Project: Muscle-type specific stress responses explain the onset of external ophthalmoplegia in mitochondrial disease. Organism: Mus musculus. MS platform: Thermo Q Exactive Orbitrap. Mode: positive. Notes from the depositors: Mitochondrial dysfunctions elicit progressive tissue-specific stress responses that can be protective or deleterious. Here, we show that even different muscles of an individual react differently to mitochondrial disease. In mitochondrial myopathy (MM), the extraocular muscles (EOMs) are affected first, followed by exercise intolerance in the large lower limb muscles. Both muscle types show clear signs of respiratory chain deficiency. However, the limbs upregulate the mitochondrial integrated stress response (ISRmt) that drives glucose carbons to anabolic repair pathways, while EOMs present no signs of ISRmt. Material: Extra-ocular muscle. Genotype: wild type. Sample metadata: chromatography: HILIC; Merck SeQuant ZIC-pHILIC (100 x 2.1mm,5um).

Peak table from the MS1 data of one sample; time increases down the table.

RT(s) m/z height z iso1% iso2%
532 105.074 7.9e5 - - -
532 74.024 1.8e5 - - -
532 184.170 1.8e5 - - -
533 174.149 6.6e5 - - -
533 204.134 3.3e5 - - -
533 367.142 2.0e5 - - -
533 385.255 2.0e5 - - -
533 104.074 1.6e5 - - -
533 217.155 1.3e5 - - -
533 386.167 1.0e5 - - -
534 204.087 7.3e5 - - -
534 118.081 5.1e5 - - -
534 250.051 4.9e5 - - -
534 189.123 2.3e5 - - -
534 104.067 1.5e5 - - -
534 139.072 1.3e5 - - -
534 318.131 1.1e5 - - -
534 258.109 1.0e5 - - -
534 167.048 1.0e5 - - -
535 222.097 5.3e5 - - -
535 203.139 3.9e5 - - -
535 265.138 2.9e5 - - -
535 134.081 2.7e5 - - -
535 186.076 2.5e5 - - -
535 168.032 1.6e5 - - -
536 55.055 2.0e5 - - -
536 339.176 1.7e5 - - -
536 139.074 1.5e5 - - -
536 60.058 1.5e5 - - -
536 390.133 9.9e4 - - -
538 255.101 3.0e5 - - -
538 118.120 2.4e5 - - -
538 70.065 1.3e5 - - -
538 118.070 1.0e5 - - -
538 267.059 1.0e5 - - -
538 292.150 1.0e5 - - -
539 214.091 1.5e6 - - -
539 99.080 5.9e5 - - -
539 164.074 5.3e5 - - -
539 261.101 1.6e5 - - -
539 117.091 9.5e4 - - -
539 260.053 9.4e4 - - -
540 55.055 3.1e5 - - -
540 212.085 2.7e5 - - -
540 374.214 9.5e4 - - -
541 194.118 7.0e5 - - -
541 159.113 6.7e5 - - -
541 147.047 4.1e5 - - -
541 96.081 2.3e5 - - -
541 188.103 1.6e5 - - -
541 242.102 1.5e5 - - -
541 238.086 1.0e5 - - -
542 356.218 4.7e5 1 22 -
542 294.599 4.3e5 - - -
542 154.134 3.9e5 - - -
542 329.174 3.9e5 1 21 -
542 192.087 1.4e5 - - -
542 235.165 1.2e5 - - -
542 372.179 1.1e5 - - -
542 212.109 1.0e5 - - -
543 118.090 8.6e5 1 13 24
543 235.092 3.9e5 - - -
543 588.190 2.6e5 - - -
543 295.129 2.4e5 - - -
543 334.186 1.1e5 - - -
545 260.113 1.9e6 1 15 -
545 118.092 7.5e5 1 15 -
545 352.171 6.1e5 1 13 -
545 273.048 5.3e5 - - -
545 257.074 3.2e5 - - -
545 118.093 3.0e5 - - -
545 118.097 1.2e5 - - -
545 256.176 1.2e5 - - -
545 343.163 1.1e5 - - -
545 226.107 9.5e4 - - -
546 152.057 1.2e6 1 6 -
546 227.114 9.7e5 1 12 -
546 84.081 6.9e5 - - -
546 133.061 4.3e5 - - -
546 279.127 3.7e5 - - -
546 146.980 3.1e5 - - -
546 216.134 1.9e5 - - -
546 115.050 1.9e5 - - -
546 274.139 1.6e5 - - -
546 73.016 1.2e5 - - -
547 177.087 5.0e5 - - -
547 116.101 4.0e5 - - -
547 341.174 2.7e5 - - -
547 103.050 2.6e5 - - -
547 60.045 2.4e5 - - -
547 70.065 2.3e5 - - -
547 295.100 1.4e5 - - -
547 239.106 1.1e5 - - -
547 338.155 1.0e5 - - -
547 81.070 9.8e4 - - -
547 225.196 9.8e4 - - -
548 212.086 1.7e5 - - -
548 146.118 9.9e4 - - -
549 116.102 9.0e5 - - -
549 116.110 8.7e5 - - -
549 430.156 3.6e5 - - -
549 223.075 1.8e5 - - -
550 118.082 4.7e5 - - -
550 288.203 3.7e5 - - -
550 123.040 3.1e5 - - -
550 212.105 1.8e5 - - -
550 219.134 1.5e5 - - -
550 168.065 1.4e5 - - -
550 327.195 1.4e5 - - -
550 147.113 1.0e5 - - -
550 102.055 1.0e5 - - -
550 205.082 9.7e4 - - -
552 140.143 1.9e6 - - -
552 148.097 1.1e6 - - -
552 173.092 5.3e5 - - -
552 139.018 3.8e5 - - -
552 176.128 2.6e5 - - -
552 100.084 2.6e5 - - -
552 326.123 1.4e5 - - -
552 120.065 1.4e5 - - -
552 354.238 1.4e5 - - -
552 81.070 1.2e5 - - -
552 371.315 1.2e5 - - -
552 302.207 1.1e5 - - -
552 347.192 1.0e5 - - -
552 430.204 9.4e4 - - -
553 116.103 1.1e6 - - -
553 150.112 4.3e5 - - -
553 118.114 3.1e5 - - -
553 116.140 2.6e5 - - -
553 166.072 2.1e5 - - -
553 56.062 1.0e5 - - -
553 277.089 9.8e4 - - -
554 261.144 2.7e5 - - -
554 200.103 1.9e5 - - -
554 183.026 1.3e5 - - -
554 272.134 1.2e5 - - -
554 486.194 1.1e5 - - -
555 240.109 2.9e5 - - -
555 215.139 2.7e5 - - -
555 97.991 1.7e5 - - -
556 140.143 1.9e6 1 11 -
556 118.075 4.8e5 - - -
558 293.170 5.5e5 - - -
558 90.055 4.5e5 - - -
559 243.134 1.2e5 - - -
559 333.213 9.8e4 - - -
560 116.065 1.8e6 - - -
560 116.064 9.5e5 - - -
560 116.057 4.2e5 - - -
560 139.018 3.5e5 - - -
560 116.095 2.2e5 - - -
560 152.071 1.7e5 - - -
561 116.036 7.3e5 - - -
561 378.133 7.1e5 1 15 -
561 429.201 4.4e5 - - -
561 138.066 2.4e5 - - -
561 68.049 1.3e5 - - -
562 116.076 1.4e6 - - -
562 116.111 1.1e6 - - -
562 262.103 4.2e5 - - -
562 164.067 1.7e5 - - -
563 240.095 1.5e6 1 12 -
563 147.076 1.1e6 - - -
563 130.050 7.9e5 - - -
563 117.104 5.7e5 - - -
563 457.201 4.5e5 - - -
563 156.102 1.8e5 - - -
563 114.055 1.4e5 - - -
563 80.049 1.3e5 - - -
564 256.069 1.2e6 - - -
564 201.087 1.0e6 - - -
564 184.060 4.9e5 - - -
564 786.163 3.8e5 - - -
564 219.111 3.4e5 - - -
564 118.091 2.3e5 - - -
564 246.108 1.9e5 - - -
564 258.067 1.8e5 - - -
564 222.149 1.6e5 - - -
564 473.175 9.5e4 - - -
566 121.087 9.8e5 - - -
566 333.177 9.8e5 1 16 -
566 231.170 6.7e5 - - -
566 276.166 2.0e5 - - -
566 71.062 1.3e5 - - -
567 116.077 1.2e6 - - -
567 208.064 3.3e5 - - -
567 177.098 2.9e5 - - -
567 377.166 1.5e5 - - -
568 116.074 2.1e6 - - -
568 116.083 5.9e5 - - -
568 116.062 5.7e5 - - -
568 117.077 4.8e5 - - -
568 117.102 1.5e5 - - -
568 174.124 1.0e5 - - -
569 136.076 1.1e6 - - -
569 116.081 5.5e5 - - -
569 309.147 2.8e5 - - -
569 132.077 2.7e5 - - -
569 104.107 1.5e5 - - -
569 60.081 1.2e5 - - -
570 588.110 7.4e5 1 20 -
570 116.086 2.8e5 - - -
570 145.097 2.2e5 - - -
570 501.204 2.1e5 - - -
570 116.053 2.0e5 - - -
570 210.089 1.2e5 - - -
570 241.129 1.2e5 - - -
570 385.171 1.2e5 - - -
570 274.104 1.0e5 - - -
571 327.158 2.0e6 1 15 7
571 189.123 1.9e6 1 8 -
571 59.061 7.9e5 - - -
571 244.129 6.6e5 - - -
571 354.078 4.2e5 - - -
571 59.062 3.7e5 - - -
571 305.134 3.6e5 - - -
571 354.202 2.3e5 - - -
571 138.055 2.3e5 - - -
571 136.062 2.2e5 - - -
571 207.097 2.1e5 - - -
571 117.066 2.0e5 - - -
571 248.124 2.0e5 - - -
571 332.145 1.6e5 - - -
571 206.154 1.4e5 - - -
571 371.315 1.1e5 - - -
571 332.170 1.1e5 - - -
573 137.046 2.1e6 - - -
573 204.123 1.4e6 - - -
573 269.088 3.4e5 - - -
573 192.159 3.2e5 - - -
573 229.143 2.9e5 - - -
573 75.100 2.9e5 - - -
573 247.165 2.1e5 - - -
573 384.151 1.9e5 - - -
573 403.182 1.6e5 - - -
573 59.064 1.5e5 - - -
573 212.118 1.3e5 - - -
574 370.164 6.0e5 - - -
574 399.162 3.7e5 - - -
574 217.107 3.1e5 - - -
574 270.148 2.6e5 - - -
574 337.160 2.4e5 - - -
574 153.041 2.0e5 - - -
574 219.097 1.9e5 - - -
574 297.144 1.4e5 - - -
575 190.144 7.6e5 - - -
575 282.146 5.0e5 - - -
575 290.160 2.7e5 - - -
575 187.108 2.3e5 - - -
575 219.134 1.9e5 - - -
575 198.010 1.2e5 - - -
576 282.119 1.4e6 1 15 -
576 255.101 8.8e5 - - -
576 134.081 4.8e5 - - -
576 59.073 3.4e5 - - -
576 322.055 3.3e5 - - -
576 306.081 2.4e5 - - -
576 91.054 1.4e5 - - -
576 205.082 1.3e5 - - -
576 276.108 1.0e5 - - -
577 203.102 5.4e5 - - -
577 234.133 1.7e5 - - -
578 102.091 1.8e6 - - -
578 82.053 1.1e6 - - -
578 163.133 5.4e5 - - -
578 60.058 5.3e5 - - -
578 81.045 4.8e5 - - -
578 186.185 4.6e5 - - -
578 151.096 4.0e5 - - -
578 60.081 3.0e5 - - -
578 284.135 2.8e5 - - -
578 90.091 2.5e5 - - -
578 56.050 2.4e5 - - -
578 106.086 2.4e5 - - -
578 135.030 1.8e5 - - -
578 223.108 1.5e5 - - -
580 123.044 8.0e5 - - -
580 119.049 5.4e5 - - -
580 193.143 4.9e5 - - -
580 230.151 4.8e5 - - -
580 218.102 4.4e5 - - -
580 158.092 4.0e5 - - -
580 183.078 3.6e5 - - -
580 166.086 3.0e5 - - -
580 174.076 2.5e5 - - -
580 350.154 1.4e5 - - -
581 147.044 1.1e6 - - -
581 189.087 4.7e5 - - -
583 162.165 1.3e6 - - -
583 266.123 4.8e5 - - -
584 133.061 1.7e6 - - -
584 198.089 1.4e6 - - -
584 161.092 1.4e6 - - -
584 58.064 8.0e5 - - -
584 115.050 7.9e5 - - -
585 60.081 1.9e6 - - -
585 243.109 6.3e5 - - -
585 136.022 5.8e5 - - -
585 310.095 5.2e5 - - -
587 160.145 1.1e6 - - -
587 176.139 9.7e5 - - -
587 160.080 7.5e5 - - -
588 161.893 1.3e6 - - -
588 162.332 1.2e6 - - -
588 207.080 8.8e5 - - -
588 91.668 2.7e5 - - -
589 160.188 1.2e6 - - -
590 274.092 1.3e6 - - -
590 85.028 8.5e5 - - -
590 55.054 5.9e5 - - -
590 103.039 5.3e5 - - -
590 101.060 4.0e5 - - -
594 160.078 9.0e5 - - -
594 180.086 7.6e5 - - -
595 162.140 1.5e6 - - -
595 162.132 5.9e5 - - -
595 278.123 3.0e5 - - -
596 220.081 6.9e5 - - -
596 218.114 4.2e5 - - -
597 285.083 8.4e5 - - -
597 198.097 7.4e5 - - -
597 136.022 5.6e5 - - -
597 150.113 4.2e5 - - -
597 153.041 4.0e5 - - -
598 291.191 4.8e5 - - -
599 362.155 5.8e5 - - -
599 194.118 4.9e5 - - -
599 199.180 1.6e5 - - -
601 235.092 1.2e6 - - -
601 144.102 8.5e5 - - -
601 402.148 2.8e5 - - -
601 326.989 2.0e5 - - -
601 310.095 1.8e5 - - -
602 149.027 1.5e6 - - -
602 407.206 4.3e5 - - -
602 234.108 3.7e5 - - -
602 292.010 3.5e5 - - -
602 222.112 3.3e5 - - -
602 214.099 2.8e5 - - -
602 329.109 2.8e5 - - -
602 151.096 2.7e5 - - -
602 164.092 2.5e5 - - -
602 263.126 2.1e5 - - -
603 260.124 9.2e5 1 13 -
603 131.081 3.0e5 - - -
603 122.081 2.7e5 - - -
603 172.133 2.2e5 - - -
603 75.026 2.0e5 - - -
603 247.129 1.7e5 - - -
603 73.034 1.3e5 - - -
604 332.038 3.5e5 - - -
604 56.050 3.5e5 - - -
604 256.202 2.7e5 - - -
604 217.107 2.6e5 - - -
604 408.143 2.5e5 - - -
604 98.984 2.1e5 - - -
604 73.016 2.0e5 - - -
605 332.094 4.4e5 - - -
605 167.040 4.3e5 - - -
605 173.021 3.3e5 - - -
605 291.012 1.8e5 - - -
605 279.119 1.3e5 - - -
605 73.065 1.3e5 - - -
605 158.081 9.7e4 - - -
606 184.075 3.9e5 - - -
606 192.087 2.4e5 - - -
606 130.086 2.2e5 - - -
606 344.091 1.9e5 - - -
606 350.121 1.9e5 - - -
606 270.148 1.3e5 - - -
606 239.149 9.6e4 - - -
608 162.107 1.3e6 - - -
608 159.113 7.5e5 - - -
608 333.089 7.1e5 - - -
608 386.132 5.7e5 - - -
608 183.043 5.6e5 - - -
608 141.582 5.5e5 - - -
608 212.106 4.2e5 - - -
608 282.156 3.8e5 - - -
608 126.022 2.9e5 - - -
608 348.122 2.5e5 - - -
608 322.107 2.2e5 - - -
608 546.207 2.1e5 - - -
608 156.102 1.9e5 - - -
608 164.046 1.8e5 - - -
608 91.095 1.7e5 - - -
608 387.124 1.6e5 - - -
608 138.049 1.6e5 - - -
608 112.076 1.6e5 - - -
608 176.092 1.6e5 - - -
608 378.135 1.5e5 - - -
608 174.149 1.5e5 - - -
608 58.053 1.2e5 - - -
608 286.140 9.6e4 - - -
609 113.107 5.5e5 - - -
609 280.139 1.3e5 - - -
609 63.786 1.1e5 - - -
610 551.170 5.3e5 1 30 -
610 225.102 4.6e5 - - -
